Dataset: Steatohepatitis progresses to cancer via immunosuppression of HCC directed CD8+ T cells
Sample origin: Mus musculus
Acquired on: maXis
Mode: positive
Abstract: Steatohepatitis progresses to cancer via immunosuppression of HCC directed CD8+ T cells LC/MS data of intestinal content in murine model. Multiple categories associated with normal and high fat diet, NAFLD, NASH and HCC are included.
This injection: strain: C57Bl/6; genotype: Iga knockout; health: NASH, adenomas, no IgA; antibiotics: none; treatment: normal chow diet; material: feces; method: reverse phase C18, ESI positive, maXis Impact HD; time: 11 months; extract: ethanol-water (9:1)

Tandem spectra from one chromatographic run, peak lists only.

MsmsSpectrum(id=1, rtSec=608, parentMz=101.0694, peakList=[(101.070,999),(88.996,98),(88.022,114),(79.996,159)])

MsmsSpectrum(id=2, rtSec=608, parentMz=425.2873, peakList=[(425.288,999),(423.371,103),(403.279,75),(376.776,57),(281.048,51),(203.106,67),(178.115,67),(175.074,53),(166.090,53),(165.087,124),(149.098,60),(145.109,57),(103.096,66),(89.051,60)])

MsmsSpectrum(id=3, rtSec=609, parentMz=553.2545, peakList=[(553.258,999),(551.467,58),(551.410,42),(551.351,49),(551.283,46),(533.281,58),(462.325,42),(413.788,38),(409.797,46),(399.194,42),(384.660,40),(313.273,54),(284.916,43),(239.096,54)])

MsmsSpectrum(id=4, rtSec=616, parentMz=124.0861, peakList=[(124.086,999),(115.962,66)])

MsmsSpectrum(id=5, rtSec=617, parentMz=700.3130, peakList=[(661.302,42),(660.291,339),(659.289,999),(184.074,311)])

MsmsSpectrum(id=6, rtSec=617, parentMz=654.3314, peakList=[(654.329,54),(639.321,59),(638.311,228),(637.308,999),(589.400,47),(582.248,200),(581.251,522),(557.820,43),(526.177,59),(525.182,164),(393.095,156),(339.280,54),(337.022,137),(147.114,132)])

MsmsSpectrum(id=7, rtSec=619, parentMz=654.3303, peakList=[(639.318,109),(638.318,273),(637.308,999),(583.249,115),(582.249,146),(581.245,515),(581.063,55),(525.185,126),(512.394,54),(393.086,101),(337.026,260),(221.038,78),(163.013,72),(147.119,64)])

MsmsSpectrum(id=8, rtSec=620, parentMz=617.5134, peakList=[(617.513,999),(615.568,85),(615.465,67),(615.333,53),(614.535,81),(614.406,56),(603.525,49),(596.527,54),(571.522,52),(365.272,47),(348.262,50),(315.282,61),(213.128,50),(149.127,66)])

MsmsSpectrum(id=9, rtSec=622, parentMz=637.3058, peakList=[(637.306,370),(635.488,999),(634.451,70),(582.249,131),(581.243,386),(525.182,83),(393.089,70),(340.299,73),(339.284,70),(338.239,50),(337.234,140),(337.023,109),(147.115,49),(89.058,52)])

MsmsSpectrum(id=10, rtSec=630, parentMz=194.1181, peakList=[(194.120,999),(167.109,83),(166.986,56),(166.073,39),(135.045,225),(135.020,71)])

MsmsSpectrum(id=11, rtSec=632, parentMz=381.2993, peakList=[(381.303,999),(379.281,213),(379.217,80),(378.781,80),(359.190,160),(357.188,245),(340.213,80),(339.176,156),(231.148,70),(189.005,70),(185.012,112),(174.994,100),(167.033,74),(83.085,72)])

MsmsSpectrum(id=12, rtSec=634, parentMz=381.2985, peakList=[(381.297,999),(379.289,125),(379.185,107),(361.180,88),(359.197,91),(358.192,125),(357.191,333),(339.180,208),(205.013,81),(185.012,117),(181.053,159),(167.038,104),(140.997,99),(86.097,109)])

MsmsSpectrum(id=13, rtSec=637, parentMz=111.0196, peakList=[(109.018,423),(107.014,124),(106.014,390),(101.005,86),(100.010,157),(99.901,57),(97.008,728),(96.005,143),(88.003,999),(87.004,171),(79.000,409)])

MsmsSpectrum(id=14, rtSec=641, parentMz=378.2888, peakList=[(378.291,999),(359.327,125),(359.254,182),(341.298,172),(341.226,162),(339.231,118),(339.187,132),(328.181,128),(323.232,128),(267.271,122),(233.157,128),(190.039,111),(112.027,209),(110.095,122)])

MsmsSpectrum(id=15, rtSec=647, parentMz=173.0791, peakList=[(173.078,999),(155.978,48),(147.088,131),(130.059,210)])

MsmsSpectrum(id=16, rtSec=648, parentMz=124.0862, peakList=[(124.085,999),(116.969,26),(114.018,37)])

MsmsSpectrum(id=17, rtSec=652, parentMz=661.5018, peakList=[(661.501,999),(659.543,53),(658.546,256),(658.464,48),(524.509,67),(521.509,54),(520.470,43),(364.246,43),(347.257,81),(338.240,64),(337.238,296),(299.251,66),(251.052,60),(185.135,51)])

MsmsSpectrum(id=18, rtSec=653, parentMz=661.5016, peakList=[(661.499,941),(659.558,294),(658.551,458),(658.476,147),(524.505,222),(509.422,121),(391.920,98),(347.255,207),(338.239,302),(337.235,999),(317.070,104),(299.266,181),(216.066,225),(119.086,199)])

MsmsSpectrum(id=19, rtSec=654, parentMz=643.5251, peakList=[(643.529,999),(641.546,446),(640.539,453),(640.470,186),(547.568,72),(357.234,104),(339.284,80),(332.884,78),(309.272,72),(281.039,95),(262.200,78),(153.091,72),(148.062,63),(97.099,128)])

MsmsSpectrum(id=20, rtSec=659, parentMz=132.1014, peakList=[(132.101,999),(87.100,111),(86.095,836)])

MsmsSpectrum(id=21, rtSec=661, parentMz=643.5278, peakList=[(643.527,999),(641.549,415),(640.537,310),(639.529,60),(637.483,52),(626.923,52),(606.375,57),(599.370,61),(444.664,55),(277.235,51),(264.272,101),(261.052,72),(204.082,57),(188.169,52)])

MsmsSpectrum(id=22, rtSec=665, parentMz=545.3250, peakList=[(545.324,999),(543.405,187),(543.327,55),(525.374,45),(499.275,43),(462.288,60),(401.347,40),(351.230,40),(341.169,38),(298.210,55),(256.174,40),(165.090,93),(116.068,59),(109.095,47)])

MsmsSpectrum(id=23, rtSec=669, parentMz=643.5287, peakList=[(643.527,999),(641.544,358),(641.460,128),(640.534,255),(640.461,161),(640.407,58),(622.554,42),(542.268,49),(540.604,46),(313.191,43),(300.254,48),(264.268,118),(193.162,50),(171.003,45)])

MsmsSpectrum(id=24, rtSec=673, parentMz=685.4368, peakList=[(685.436,999),(683.559,83),(682.540,55),(660.613,39),(636.507,39),(617.516,79),(557.330,37),(519.359,43),(473.428,44),(395.113,57),(339.287,49),(313.276,48),(219.061,40),(217.042,57)])

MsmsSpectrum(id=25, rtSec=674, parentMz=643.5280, peakList=[(643.530,999),(641.546,313),(641.462,115),(641.395,75),(640.538,333),(640.452,198),(625.483,91),(405.919,65),(380.274,81),(339.293,69),(333.273,87),(317.262,73),(264.271,129),(184.072,67)])

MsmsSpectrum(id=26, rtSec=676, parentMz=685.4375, peakList=[(685.433,999),(683.550,74),(682.576,32),(643.470,25),(618.512,36),(609.406,26),(583.390,24),(367.248,26),(217.140,23),(184.076,51),(121.098,28),(117.090,24),(109.098,26),(89.108,25)])

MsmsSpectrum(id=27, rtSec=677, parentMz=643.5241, peakList=[(643.530,999),(641.548,513),(641.499,143),(641.441,42),(641.074,30),(640.532,266),(640.380,30),(622.460,34),(542.497,32),(395.329,32),(257.890,31),(217.149,29),(123.112,30),(95.084,28)])

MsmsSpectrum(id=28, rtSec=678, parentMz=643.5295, peakList=[(643.530,999),(641.551,822),(641.459,114),(641.022,93),(640.540,557),(640.459,204),(639.548,108),(361.279,83),(326.275,79),(306.240,116),(258.050,69),(175.031,66),(138.066,69),(117.071,87)])

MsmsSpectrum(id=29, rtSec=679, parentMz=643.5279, peakList=[(643.527,999),(641.545,420),(641.479,66),(641.425,66),(640.535,390),(640.455,206),(638.479,64),(404.247,84),(389.254,68),(361.266,70),(347.283,64),(264.268,176),(166.089,72),(109.099,64)])

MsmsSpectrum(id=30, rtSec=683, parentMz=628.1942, peakList=[(445.121,206),(429.086,103),(373.103,180),(372.101,264),(371.104,999),(359.031,178),(357.068,139),(355.070,324),(299.064,319),(297.083,130),(285.012,155),(281.051,186),(225.048,193),(223.064,585)])
